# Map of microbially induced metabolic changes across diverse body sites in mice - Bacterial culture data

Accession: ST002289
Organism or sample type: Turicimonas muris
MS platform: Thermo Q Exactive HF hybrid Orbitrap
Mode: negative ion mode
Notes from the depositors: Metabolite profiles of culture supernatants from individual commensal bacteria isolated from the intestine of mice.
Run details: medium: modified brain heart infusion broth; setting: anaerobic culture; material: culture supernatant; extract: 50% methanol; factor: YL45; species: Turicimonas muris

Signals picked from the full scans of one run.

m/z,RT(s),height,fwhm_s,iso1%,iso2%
135.894,513,1.5e4,8,-,-
238.993,513,1.4e4,4,-,-
290.098,513,1.2e4,5,-,-
387.234,513,1.1e4,4,-,-
430.229,513,7.7e3,7,-,-
171.910,514,1.4e4,4,-,-
543.687,514,1.3e4,6,48,-
673.266,514,6.0e4,3,-,-
371.155,514,5.6e4,3,-,-
575.229,514,4.6e4,3,-,-
359.228,514,4.2e4,4,18,-
423.161,514,3.3e4,2,39,-
222.048,514,2.9e4,3,-,-
688.349,514,2.3e4,2,29,-
420.233,514,2.2e4,4,25,-
253.986,514,2.1e4,3,-,-
415.229,514,1.7e4,6,-,-
333.140,514,1.4e4,3,-,-
155.058,514,9.7e3,2,-,-
276.137,515,3.8e4,2,-,-
114.949,515,3.0e4,5,-,-
159.938,515,1.6e4,10,-,-
200.933,515,1.6e4,9,-,-
373.219,515,1.4e4,4,-,-
174.933,515,1.3e4,11,-,-
93.045,515,1.2e4,7,-,-
400.229,515,1.2e4,2,-,-
451.229,515,9.9e3,3,-,-
698.308,515,8.5e3,3,-,-
474.182,515,8.2e3,4,-,-
344.090,516,1.9e4,4,-,-
84.938,516,1.0e4,20,-,-
488.197,517,5.4e4,3,-,-
312.153,517,3.8e4,2,-,-
308.160,517,2.5e4,3,-,-
374.130,517,2.2e4,3,19,-
100.914,517,1.5e4,11,-,-
100.952,517,1.3e4,26,-,-
502.249,517,1.0e4,2,-,-
145.931,517,8.1e4,11,-,-
315.202,517,7.0e4,3,13,-
161.045,517,5.9e4,4,-,-
386.239,517,5.1e4,3,-,-
306.093,517,5.0e4,4,11,-
228.020,517,4.8e4,2,-,-
301.187,517,4.1e4,3,-,-
203.928,517,4.0e4,6,12,-
406.217,517,3.9e4,2,-,-
90.027,517,3.1e4,126,-,-
372.223,517,3.0e4,4,-,-
333.058,517,2.6e4,3,-,-
301.040,517,2.4e4,2,-,-
335.156,517,2.1e4,4,-,-
157.011,517,2.0e4,5,-,-
207.050,517,2.0e4,8,-,-
179.055,517,1.7e4,3,-,-
359.192,517,1.6e4,5,-,-
115.020,517,1.5e4,6,-,-
84.990,517,1.4e4,4,-,-
248.904,517,1.3e4,12,-,-
291.027,517,1.3e4,2,-,-
416.249,517,1.3e4,3,-,-
402.234,517,1.2e4,4,-,-
147.066,517,1.1e4,5,-,-
341.218,517,9.0e3,3,-,-
196.901,517,9.0e3,18,-,-
119.975,517,8.8e3,4,-,-
135.026,517,7.8e3,5,-,-
310.150,518,3.1e4,3,-,-
373.207,518,2.9e4,3,-,-
349.161,518,2.8e4,2,-,-
224.067,518,2.1e4,2,-,-
84.009,518,2.1e4,5,-,-
317.145,518,1.9e4,3,-,-
270.156,518,1.4e4,2,-,-
173.962,518,1.3e4,27,-,-
217.118,518,1.1e4,3,-,-
401.213,518,9.4e3,6,-,-
359.203,518,7.7e3,4,-,-
242.150,519,7.1e4,3,12,-
322.043,519,3.6e4,5,-,-
146.927,519,1.2e4,9,-,-
532.235,519,1.1e4,3,-,-
155.951,519,8.9e3,27,-,-
677.335,520,5.0e4,4,33,-
172.946,520,3.4e4,8,8,-
175.957,520,2.6e4,4,-,-
274.151,520,2.1e4,4,-,-
169.952,520,1.5e4,8,-,-
673.313,520,1.3e4,2,-,-
100.926,520,6.2e4,5,5,-
97.931,520,3.0e4,24,-,-
211.083,520,1.9e4,3,-,-
283.103,520,1.4e4,4,-,-
83.930,520,1.3e4,8,-,-
318.129,520,1.2e4,4,-,-
300.047,520,1.2e4,4,-,-
284.121,520,1.1e4,2,-,-
259.021,520,1.0e4,4,-,-
446.260,520,9.4e3,2,-,-
515.281,520,7.7e3,2,-,-
260.135,521,4.6e4,2,-,-
282.119,521,4.4e4,3,-,-
469.276,521,3.3e4,5,23,-
362.049,521,3.1e4,5,12,-
487.208,521,1.4e4,4,31,-
460.221,521,1.0e4,2,-,-
303.166,521,8.1e3,5,-,-
245.124,522,7.4e4,3,-,-
129.936,522,6.4e4,6,-,-
226.965,522,3.0e4,3,-,-
114.988,522,2.4e4,3,-,-
160.935,522,1.5e4,5,-,-
147.946,522,1.2e4,5,-,-
223.907,522,1.1e4,5,-,-
171.931,522,9.0e3,7,-,-
102.932,523,7.9e4,23,-,-
117.919,523,7.0e4,16,-,-
302.145,523,3.1e4,2,-,-
163.897,523,3.0e4,4,-,-
174.925,523,2.3e4,5,-,-
119.907,523,1.9e4,4,-,-
189.920,523,1.6e4,7,-,-
217.118,523,1.3e4,4,-,-
177.902,523,1.3e4,6,-,-
165.894,523,1.0e4,4,-,-
100.926,524,6.4e4,7,-,-
301.161,524,5.0e4,2,-,-
183.933,524,3.6e4,7,-,-
157.900,524,2.8e4,5,-,-
157.967,524,2.3e4,8,-,-
245.946,524,1.9e4,8,-,-
202.957,524,1.4e4,7,-,-
361.171,524,1.3e4,3,-,-
345.176,524,1.1e4,5,-,-
273.155,524,3.8e4,3,-,-
331.161,524,2.5e4,3,-,-
521.173,524,1.5e4,3,-,-
621.198,524,1.5e4,5,-,-
175.957,524,1.2e4,3,-,-
492.292,524,1.2e4,3,-,-
414.281,525,8.5e3,3,-,-
134.865,526,4.0e4,6,-,-
347.155,526,3.3e4,2,-,-
243.930,526,2.7e4,4,-,-
135.970,526,2.5e4,7,-,-
84.009,526,1.8e4,6,-,-
203.103,526,1.8e4,2,-,-
260.124,526,1.5e4,4,-,-
395.239,526,1.3e4,4,-,-
185.946,526,1.3e4,6,-,-
386.275,526,1.1e4,3,-,-
165.018,527,7.8e4,5,9,-
119.034,527,7.4e4,6,-,-
142.974,527,6.9e4,4,-,-
229.936,527,5.0e4,4,-,-
88.988,527,4.8e4,4,-,-
178.883,527,4.6e4,3,-,-
216.853,527,3.8e4,4,-,-
194.899,527,3.8e4,3,-,-
226.829,527,3.5e4,4,-,-
112.040,527,3.4e4,5,-,-
190.017,527,3.2e4,4,-,-
188.941,527,2.6e4,4,-,-
216.927,527,2.4e4,4,-,-
147.029,527,2.1e4,5,-,-
504.145,527,1.9e4,3,-,-
198.892,527,1.8e4,3,-,-
241.891,527,1.7e4,6,-,-
180.930,527,1.5e4,5,-,-
215.066,527,1.5e4,5,-,-
531.192,527,1.5e4,4,-,-
145.013,527,1.5e4,4,-,-
403.134,527,1.4e4,4,-,-
402.197,527,1.3e4,2,-,-
287.993,527,1.1e4,3,-,-
229.951,527,1.1e4,27,-,-
186.933,527,1.1e4,5,-,-
80.963,527,1.0e4,4,-,-
237.896,527,1.0e4,3,-,-
390.868,527,8.8e3,4,-,-
288.107,527,8.4e3,5,-,-
217.853,527,8.1e3,4,-,-
221.902,527,7.8e3,4,-,-
227.936,527,7.6e3,4,-,-
251.912,527,6.4e4,4,-,-
296.064,527,5.9e4,6,11,31
57.975,527,5.8e4,7,-,-
208.916,527,4.8e4,4,-,-
278.897,527,2.3e4,4,-,-
121.029,527,2.0e4,6,-,-
119.975,527,1.1e4,6,-,-
101.024,527,1.1e4,6,-,-
382.074,527,1.0e4,6,-,-
159.029,527,9.9e3,5,-,-
198.894,527,7.9e3,5,-,-
178.948,528,7.6e4,7,-,-
134.864,528,5.6e4,6,-,-
304.912,528,4.7e4,4,-,-
242.942,528,4.5e4,8,-,-
275.123,528,4.4e4,2,-,-
164.926,528,2.2e4,5,-,-
224.802,528,2.0e4,7,-,-
195.905,528,1.8e4,7,17,-
136.862,528,1.8e4,7,-,-
172.910,528,1.2e4,10,-,-
248.908,528,1.2e4,4,-,-
118.966,528,1.0e4,7,-,-
180.921,528,8.4e3,4,-,-
310.878,528,8.1e3,4,-,-
515.317,528,8.0e3,3,-,-
192.910,528,7.7e3,7,-,-
114.934,529,4.3e4,49,-,-
96.987,529,3.7e4,3,-,-
282.156,529,4.1e4,3,-,-
213.879,529,1.3e4,11,-,-
273.192,531,1.6e4,3,-,-
301.198,531,8.4e3,2,-,-
398.250,531,7.7e3,3,-,-
273.977,532,1.1e4,19,8,-
188.949,533,2.3e4,24,-,-
100.914,533,2.0e4,5,-,-
174.999,533,1.0e4,7,-,-
172.946,533,1.8e4,14,-,-
331.106,534,2.6e4,8,-,-
244.967,534,1.3e4,15,-,-
160.935,535,1.7e4,81,-,-
202.957,535,1.4e4,17,-,-
83.930,536,1.2e4,6,-,-
100.914,537,2.3e4,9,-,-
115.897,537,1.9e4,9,-,-
100.926,538,6.4e4,12,-,-
331.106,538,2.8e4,6,-,-
117.924,538,2.4e4,20,-,-
146.927,538,1.6e4,9,-,-
116.035,539,2.7e4,6,-,-
97.931,540,3.1e4,39,-,-
166.053,540,1.8e4,59,-,-
184.934,540,8.3e3,42,-,-
146.927,541,1.9e4,7,-,-
158.900,541,1.2e4,6,-,-
83.930,542,1.3e4,6,-,-
144.890,542,1.2e4,22,-,-
183.933,543,6.5e4,50,-,-
129.936,544,3.7e4,88,-,-
100.914,544,2.2e4,7,-,-
115.897,544,2.0e4,14,-,-
119.924,544,1.5e4,15,-,-
116.035,545,2.7e4,8,-,-
331.106,546,2.3e4,11,-,-
100.926,547,6.7e4,6,-,-
100.914,547,2.2e4,5,-,-
179.055,548,3.6e4,23,-,-
100.952,548,2.2e4,11,11,-
155.873,548,1.9e4,43,-,-
102.937,548,1.8e4,75,-,-
158.900,548,1.6e4,8,-,-
145.926,548,2.1e4,80,-,-
83.930,548,1.6e4,47,-,-
134.896,548,8.6e3,24,-,-
100.914,549,1.4e4,3,-,-
101.941,550,3.0e4,20,-,-
144.955,550,9.8e3,40,-,-
119.924,551,1.4e4,11,-,-
561.657,551,8.1e3,6,-,-
84.938,552,9.5e3,17,-,-
146.921,553,6.3e4,79,6,-
146.927,553,2.0e4,26,-,-
115.897,553,2.0e4,10,-,-
144.891,553,1.2e4,33,-,-
561.156,554,9.9e3,13,-,-
286.094,554,1.2e4,65,-,-
155.906,555,8.0e3,45,-,-
100.952,556,2.2e4,20,-,-
100.925,557,6.0e4,5,-,-
179.055,557,2.4e4,22,-,-
100.914,557,2.1e4,5,-,-
158.900,557,1.6e4,15,-,-
115.897,558,1.9e4,21,-,-
115.944,558,1.8e4,19,11,-
101.941,559,3.1e4,10,-,-
100.926,560,6.7e4,14,-,-
331.106,560,2.0e4,6,-,-
100.925,561,5.6e4,5,-,-
115.897,562,1.6e4,14,-,-
164.897,562,7.9e3,24,-,-
100.926,564,5.4e4,5,-,-
136.892,564,1.5e4,93,-,-
189.920,565,3.5e4,83,-,-
144.955,565,1.2e4,20,-,-
100.926,567,5.3e4,4,-,-
101.941,567,3.0e4,19,-,-
100.952,567,2.2e4,9,-,-
158.900,568,1.3e4,24,-,-
186.903,568,1.2e4,50,-,-
162.930,568,8.7e3,94,-,-
114.933,569,2.9e4,3,-,-
137.891,569,2.1e4,81,-,-
164.897,569,8.8e3,8,-,-
100.926,570,6.0e4,14,-,-
135.894,570,6.9e4,102,-,-
179.891,573,1.5e4,82,-,-
117.919,573,6.9e4,22,-,-
146.927,574,1.8e4,8,-,-
316.737,574,1.1e4,54,-,-
100.926,575,5.6e4,3,-,-
331.106,576,1.9e4,20,-,-
352.852,576,1.3e4,81,-,-
312.835,577,4.8e4,75,-,-
193.926,577,2.4e4,60,-,-
331.103,577,9.9e3,20,-,-
226.801,578,9.9e3,51,-,-
100.914,579,2.0e4,9,-,-
115.897,579,1.6e4,6,-,-
97.931,580,2.8e4,33,-,-
224.802,580,2.7e4,64,-,-
84.938,580,9.1e3,13,-,-
114.934,580,2.9e4,22,-,-
100.926,581,5.1e4,4,-,-
132.900,581,3.3e4,81,-,-
115.897,581,1.6e4,4,-,-
313.835,581,1.4e4,56,-,-
117.055,581,1.1e4,119,-,-
117.924,582,2.0e4,38,-,-
134.896,582,9.7e3,11,-,-
101.941,583,2.7e4,11,-,-
128.928,585,3.3e4,96,-,-
84.938,585,8.9e3,11,-,-
100.926,586,5.4e4,8,-,-
100.914,586,1.9e4,14,-,-
146.927,587,1.5e4,42,-,-
328.808,588,3.7e4,76,-,-
116.035,588,3.4e4,49,-,-
145.931,588,1.9e4,3,-,-
144.066,588,1.5e4,211,-,-
96.969,589,2.5e4,8,-,-
331.106,589,1.6e4,10,-,-
121.904,589,1.6e4,96,-,-
100.926,590,4.1e4,3,-,-
329.809,592,8.8e3,69,-,-
331.103,593,9.7e3,7,-,-
117.919,595,5.3e4,8,-,-
101.941,595,2.1e4,13,-,-
145.931,595,1.6e4,7,-,-
331.106,597,1.4e4,27,-,-
236.925,597,9.1e3,92,-,-
100.914,598,1.4e4,10,-,-
164.897,598,1.1e4,86,-,-
226.801,598,7.7e3,18,-,-
100.926,599,4.1e4,3,-,-
145.931,601,1.5e4,32,-,-
116.035,602,2.8e4,16,8,-
195.050,602,9.4e3,42,-,-
96.969,605,1.8e4,7,-,-
117.928,605,5.0e4,6,-,-
100.926,605,3.5e4,5,-,-
100.926,607,3.0e4,3,-,-
96.969,608,1.8e4,36,-,-
97.931,609,1.6e4,21,-,-
101.941,610,1.9e4,8,-,-
83.930,610,9.1e3,11,-,-
117.928,611,4.1e4,12,-,-
118.926,612,1.1e4,22,-,-
257.818,612,8.4e3,45,-,-
146.923,614,3.3e4,42,-,-
265.850,617,9.0e3,49,-,-
116.035,618,2.6e4,18,-,-
171.946,620,2.3e4,42,-,-
83.930,620,7.9e3,20,-,-
161.849,623,1.2e4,86,-,-
134.865,623,1.0e4,20,-,-
146.927,624,9.9e3,10,-,-
101.941,625,1.5e4,5,-,-
265.850,625,9.4e3,57,-,-
217.864,626,5.1e4,105,3,-
225.896,626,3.2e4,107,-,-
203.843,627,7.7e3,71,-,-
163.846,627,1.2e4,80,-,-
331.106,628,1.2e4,11,-,-
100.914,628,9.9e3,9,-,-
115.897,628,8.8e3,22,-,-
209.833,629,3.1e4,93,-,-
227.893,629,1.1e4,90,-,-
257.818,629,9.2e3,14,-,-
125.873,630,3.0e4,89,-,-
114.934,630,1.6e4,12,-,-
100.914,632,9.3e3,8,-,-
118.926,633,8.0e3,13,-,-
117.919,635,3.6e4,15,-,-
146.927,636,9.1e3,5,-,-
127.870,636,1.9e4,98,-,-
101.941,636,1.2e4,8,-,-
257.818,637,9.9e3,14,-,-
117.055,637,7.6e3,5,-,-
142.050,639,1.0e4,10,-,-
116.035,641,2.4e4,13,-,-
219.861,641,8.2e3,89,-,-
100.926,645,2.1e4,3,-,-
142.050,647,9.2e3,32,-,-
117.924,649,8.4e3,27,-,-
